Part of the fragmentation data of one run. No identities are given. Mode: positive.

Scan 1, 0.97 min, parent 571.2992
m/z	Int.
571.3033	100
554.2768	16
385.2024	6
467.2083	6
555.2814	3
439.2129	2
188.0704	2
553.2917	2
485.2180	1
368.1762	1
411.1809	1
536.2654	1
468.2126	1
205.0968	1

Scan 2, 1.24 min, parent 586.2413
m/z	Int.
586.2414	100
569.2141	23
400.1403	12
482.1463	11
385.2023	6
467.2086	5
568.2902	5
570.2172	4
569.2881	3
568.2283	3
468.2112	3
383.1130	2
483.1482	2
439.2127	2

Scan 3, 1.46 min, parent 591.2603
m/z	Int.
591.2617	100
520.1880	27
405.1613	4
521.1906	3
502.1779	2
129.1022	1
373.1725	1
475.2408	1
423.1724	1
519.1937	1
404.8715	1
377.7427	1
120.9519	1
146.0595	1

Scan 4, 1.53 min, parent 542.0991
m/z	Int.
444.1234	100
542.1000	72
332.0710	24
445.1265	10
462.1338	10
315.0806	8
388.0611	8
524.0892	5
414.1122	5
413.0562	4
283.1057	4
342.0553	3
422.1411	3
345.0757	3

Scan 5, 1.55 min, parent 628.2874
m/z	Int.
628.2878	100
428.1716	10
510.1766	9
611.2565	3
610.2763	3
329.0795	2
528.1873	2
454.1502	2
511.1788	2
482.1826	2
411.1461	1
429.1747	1
313.0842	1
328.0720	1

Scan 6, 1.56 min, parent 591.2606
m/z	Int.
591.2618	100
520.1880	29
521.1918	3
405.1612	3
519.1935	2
502.1781	2
156.0767	1
423.1718	1
110.0713	1
343.1651	1
270.1202	1
344.1695	1
223.1438	1
116.0704	1

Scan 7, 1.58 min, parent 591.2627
m/z	Int.
591.2617	100
520.1880	30
521.1904	5
405.1609	4
156.0768	2
519.1920	2
502.1779	2
270.1194	2
423.1712	1
223.1439	1
459.1713	1
195.1490	1
167.1542	1
344.1683	1

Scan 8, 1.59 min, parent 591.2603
m/z	Int.
591.2617	100
520.1877	27
521.1907	5
405.1621	3
156.0766	2
502.1778	2
223.1440	1
519.1924	1
270.1198	1
459.1707	1
343.1649	1
344.1685	1
213.0980	1
423.1701	1

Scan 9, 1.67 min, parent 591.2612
m/z	Int.
591.2618	100
520.1880	28
405.1609	3
521.1889	3
502.1783	2
519.1917	2
423.1723	1
504.1933	1
156.0770	1
459.1710	1
201.1231	1
110.0713	1
288.1194	1
545.2562	1

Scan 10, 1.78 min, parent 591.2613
m/z	Int.
591.2617	100
520.1879	28
521.1902	4
405.1620	4
281.0991	4
502.1783	2
116.0705	2
519.1917	2
136.0616	1
129.1024	1
423.1714	1
213.1239	1
406.1464	1
201.1229	1

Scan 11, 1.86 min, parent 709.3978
m/z	Int.
243.1339	100
709.3976	67
547.3446	47
201.1232	42
305.2181	42
363.1761	20
467.2711	14
443.2498	13
548.3477	7
187.1076	7
401.2394	6
244.1372	5
523.2970	4
361.2445	3

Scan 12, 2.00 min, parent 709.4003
m/z	Int.
229.1183	100
655.3666	66
427.2552	35
187.1078	33
243.1340	31
429.2345	27
201.1234	24
709.4019	24
625.3554	23
691.3880	23
227.1390	20
547.3452	17
656.3699	12
387.2237	12

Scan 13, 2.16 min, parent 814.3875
m/z	Int.
814.3880	100
696.2776	14
496.1617	13
414.1559	8
572.2614	7
614.2726	5
554.2507	5
697.2805	3
654.2658	3
714.2877	3
514.1719	3
468.1664	2
796.3734	2
537.2186	2

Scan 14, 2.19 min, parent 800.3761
m/z	Int.
800.3722	100
696.2778	17
496.1617	11
414.1561	9
561.3599	7
614.2723	5
558.2460	5
540.2343	5
783.3451	4
714.2891	4
697.2791	3
640.2497	3
468.1663	2
514.1728	2

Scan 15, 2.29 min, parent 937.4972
m/z	Int.
561.3607	100
243.1339	25
319.2339	17
562.3636	13
201.1232	11
443.2498	8
401.2394	3
361.2444	3
320.2371	1
183.1127	1

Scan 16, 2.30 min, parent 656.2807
m/z	Int.
656.2827	100
414.1559	20
496.1616	15
638.2721	9
397.1535	8
379.1426	3
315.0638	3
468.1662	3
299.0686	3
397.1293	2
480.1663	2
497.1657	2
498.1770	2
514.1712	2

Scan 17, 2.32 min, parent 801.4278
m/z	Int.
561.3606	100
243.1338	24
319.2339	16
562.3636	16
201.1232	11
443.2498	7
401.2393	3
361.2442	3
320.2368	1
244.1374	1

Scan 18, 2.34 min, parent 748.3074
m/z	Int.
730.2985	100
748.3088	81
332.1605	24
731.3013	23
496.1619	9
414.1557	9
712.2882	6
201.1234	6
532.2762	5
298.0850	5
597.2460	4
636.3711	4
465.1795	4
299.0691	3

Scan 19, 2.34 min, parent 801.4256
m/z	Int.
561.3607	100
243.1340	23
319.2340	15
562.3638	14
201.1233	11
443.2500	8
401.2393	4
423.2219	3
361.2452	2
244.1381	2
183.1127	1

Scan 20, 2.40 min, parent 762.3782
m/z	Int.
332.1604	100
650.3873	34
532.2760	22
201.1233	17
319.2339	14
333.1637	9
651.3908	6
168.1017	5
233.1286	5
450.2714	4
350.1706	4
632.3771	4
250.1547	3
266.1497	3

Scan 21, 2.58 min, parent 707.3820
m/z	Int.
243.1339	100
201.1233	56
447.2448	19
443.2501	14
247.1288	9
229.1183	9
401.2396	8
429.2342	8
244.1375	6
183.1128	6
383.2287	5
279.1339	5
465.2578	4
625.3564	4

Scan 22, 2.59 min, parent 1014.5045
m/z	Int.
1014.5043	100
696.2776	18
896.3936	11
772.3790	10
572.2610	9
614.2726	8
496.1612	6
654.2659	5
714.2888	4
554.2512	4
556.2672	4
514.1724	4
414.1565	4
914.4028	3

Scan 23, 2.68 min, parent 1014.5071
m/z	Int.
1014.5045	100
696.2784	12
896.3933	9
772.3790	8
572.2612	8
496.1620	7
614.2734	5
654.2670	5
514.1726	4
714.2876	4
414.1561	4
554.2536	4
556.2664	3
897.3954	3

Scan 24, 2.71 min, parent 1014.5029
m/z	Int.
1014.5043	100
587.3403	28
387.2228	10
696.2742	10
201.1229	9
896.3936	8
187.1074	8
572.2650	7
772.3743	7
401.2390	7
588.3429	7
609.3195	6
625.2842	5
111.1242	5

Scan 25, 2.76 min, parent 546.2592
m/z	Int.
243.1339	100
272.1604	84
201.1233	64
155.0815	18
304.1866	11
247.1110	8
443.2501	8
401.2394	6
273.1639	6
283.1285	6
305.2181	5
165.1023	4
183.1128	4
144.1019	3

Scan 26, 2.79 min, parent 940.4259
m/z	Int.
340.1866	100
486.1830	88
825.3621	62
227.1026	62
455.2500	53
455.2137	50
229.1546	26
712.2782	25
415.1458	23
371.1561	20
300.1189	19
554.2456	17
458.1880	13
826.3649	13

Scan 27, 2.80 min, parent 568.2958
m/z	Int.
568.2953	100
483.2425	30
383.2265	10
283.1264	9
183.1103	4
484.2457	4
423.2218	1
384.2299	1
465.2330	1
116.0706	1
308.1579	1
323.2052	1
201.1231	1
223.1049	1

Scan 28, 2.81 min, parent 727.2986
m/z	Int.
727.2990	100
583.2300	11
414.1560	8
214.1338	8
496.1616	6
514.1716	3
199.1229	2
145.0760	2
584.2309	1
397.1292	1
468.1668	1
626.2744	1
243.1341	1
513.1860	1

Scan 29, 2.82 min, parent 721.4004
m/z	Int.
243.1339	100
201.1232	58
443.2502	24
461.2601	17
257.1494	11
244.1373	9
401.2392	9
279.1340	8
639.3706	7
397.2444	7
479.2700	6
183.1130	4
202.1266	4
116.0706	4

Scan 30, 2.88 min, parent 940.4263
m/z	Int.
340.1867	100
486.1831	99
825.3624	68
455.2498	53
227.1026	52
455.2135	49
712.2784	30
229.1547	23
371.1562	23
415.1456	22
300.1192	15
526.2503	14
554.2460	13
458.1878	13

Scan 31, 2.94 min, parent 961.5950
m/z	Int.
961.5925	100
401.2394	76
243.1339	75
201.1232	62
519.3495	60
601.3546	37
719.4659	34
443.2499	16
319.2340	15
213.1235	13
166.0862	9
183.1124	8
643.3683	7
720.4701	7

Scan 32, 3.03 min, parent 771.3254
m/z	Int.
753.3146	100
771.3250	99
754.3175	26
614.2723	12
414.1560	12
735.3041	9
496.1618	8
597.2457	5
498.1778	4
465.1808	3
299.0692	3
298.0852	2
514.1717	2
513.1890	2

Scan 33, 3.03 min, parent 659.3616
m/z	Int.
243.1340	100
201.1234	89
417.2344	26
401.2392	7
443.2508	5
244.1376	5
144.1020	4
202.1269	4
283.1284	4
165.1026	4
154.0863	4
418.2376	4
217.1185	3
183.1129	3

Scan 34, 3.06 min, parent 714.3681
m/z	Int.
314.2073	100
197.1284	83
288.0826	42
169.1335	38
373.1720	13
201.1232	9
315.2107	8
243.1340	8
401.1664	6
217.1548	6
385.1349	5
369.1768	5
198.1315	5
173.0555	5

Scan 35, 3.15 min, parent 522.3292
m/z	Int.
204.1019	100
319.2340	35
522.3289	33
201.1233	31
205.1053	6
404.2178	6
105.0698	6
322.2121	3
119.1180	3
102.0913	3
116.0706	3
320.2373	3
183.1126	3
120.0805	2

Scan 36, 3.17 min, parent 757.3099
m/z	Int.
757.3087	100
739.2988	61
583.2298	30
414.1560	15
740.3014	13
496.1617	11
600.2567	10
498.1775	9
721.2864	4
584.2318	4
514.1698	3
299.0693	3
298.0846	3
513.1896	3

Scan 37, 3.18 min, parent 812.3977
m/z	Int.
794.3870	100
812.3977	74
795.3912	23
496.1617	15
754.3925	12
414.1551	11
776.3776	5
614.2733	5
597.2473	5
534.2493	4
481.1753	4
397.1297	3
468.1677	3
640.2878	3

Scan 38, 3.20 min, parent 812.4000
m/z	Int.
794.3868	100
812.3977	72
795.3898	23
496.1614	15
414.1564	9
754.3901	7
614.2713	6
534.2491	5
597.2438	5
776.3797	4
640.2877	3
498.1782	3
243.1341	3
753.3814	3

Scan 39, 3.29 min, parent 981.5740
m/z	Int.
680.3729	100
226.1185	51
662.3622	49
325.1870	47
510.2669	47
609.3343	41
581.3031	40
779.4409	40
283.1397	38
382.2085	35
552.3136	35
761.4326	28
453.2451	27
424.2556	26

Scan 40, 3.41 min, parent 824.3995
m/z	Int.
806.3868	100
824.3975	69
807.3884	24
496.1608	14
414.1559	13
597.2474	6
788.3767	5
614.2731	4
465.1797	4
514.1727	2
780.2950	2
299.0692	2
498.1765	2
481.1732	2

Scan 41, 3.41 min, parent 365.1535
m/z	Int.
244.0968	100
365.1529	17
105.0369	13
222.1237	12
245.1003	7
347.1422	2
195.1161	2
170.0598	2
205.0973	1
116.0706	1
171.0441	1
101.0598	1
115.0755	1
250.1185	1

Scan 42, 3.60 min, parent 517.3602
m/z	Int.
243.1339	100
201.1233	47
275.2329	38
257.2222	15
244.1376	7
144.1019	6
102.0914	4
339.2281	4
120.0808	3
165.1022	3
276.2368	3
154.0861	3
202.1269	2
357.2385	2

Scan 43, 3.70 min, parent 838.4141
m/z	Int.
820.4023	100
838.4127	78
821.4051	23
496.1616	12
414.1561	11
614.2730	6
481.1743	5
597.2449	4
560.2675	4
498.1778	3
802.3911	3
465.1803	3
514.1711	2
579.2354	2

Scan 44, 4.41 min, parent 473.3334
m/z	Int.
243.1339	100
201.1232	56
231.2067	16
313.2120	9
144.1019	9
244.1375	7
102.0913	5
165.1022	4
202.1269	3
154.0863	2
183.1129	1
100.0392	1

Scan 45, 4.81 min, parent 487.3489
m/z	Int.
243.1340	100
201.1233	55
245.2224	17
327.2280	9
144.1020	7
209.0784	6
244.1379	5
102.0914	4
165.1022	4
128.0708	3
137.0573	3
202.1267	3
197.0786	2
123.0414	2

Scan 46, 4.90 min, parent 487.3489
m/z	Int.
243.1339	100
201.1232	54
245.2223	16
327.2278	8
144.1019	7
209.0785	6
244.1375	6
102.0913	4
165.1022	4
271.0987	3
197.0782	2
154.0863	2
137.0572	2
202.1268	2

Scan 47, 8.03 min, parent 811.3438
m/z	Int.
445.0568	100
399.0512	49
811.3447	27
427.0462	16
446.0593	11
551.5031	6
400.0537	6
666.2697	3
367.2958	3
401.0663	3
551.5422	2
127.0865	2
428.0499	2
473.0887	2

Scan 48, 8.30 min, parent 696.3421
m/z	Int.
581.2429	100
637.3054	38
525.1801	26
582.2462	15
638.3086	9
526.1830	3
393.0858	3
469.1153	2
123.0416	2
337.0240	2
123.0802	1
211.0944	1

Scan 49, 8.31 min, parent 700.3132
m/z	Int.
659.2868	100
660.2901	26
700.3142	21
123.0415	6
123.0803	3
223.0941	2
209.0782	2
137.0571	2
253.1042	2
237.1097	2
113.0595	2
279.1206	1
115.0752	1
668.2853	1

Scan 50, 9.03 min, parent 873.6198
m/z	Int.
455.3131	100
441.2974	93
442.3013	12
456.3161	12
496.3392	5
482.3230	3
315.1565	2
456.3715	1
123.0801	1
191.1722	1
201.2291	1
465.9586	1
624.0098	1

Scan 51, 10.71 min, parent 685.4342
m/z	Int.
685.4356	100
123.0416	28
137.0573	12
181.0836	10
195.0992	9
197.0785	8
237.1097	8
255.1198	7
193.0835	7
223.0942	7
617.5109	7
211.0936	6
179.0678	6
103.0129	6

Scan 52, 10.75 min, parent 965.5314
m/z	Int.
897.5435	100
286.9902	83
898.5472	22
932.1442	21
931.6428	20
308.9721	9
226.9514	6
932.6440	3
305.0009	3
328.0159	3
599.2570	2
158.9642	2
287.9935	2
437.2043	2

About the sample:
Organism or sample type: Streptomyces sp.
MS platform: Q Exactive
Sample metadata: method: C18 reversed phase, positive mode DDA, Q Exactive; extract: methanol; medium: ISP-2 agar; material: culture extract; time: 14 days
Dataset: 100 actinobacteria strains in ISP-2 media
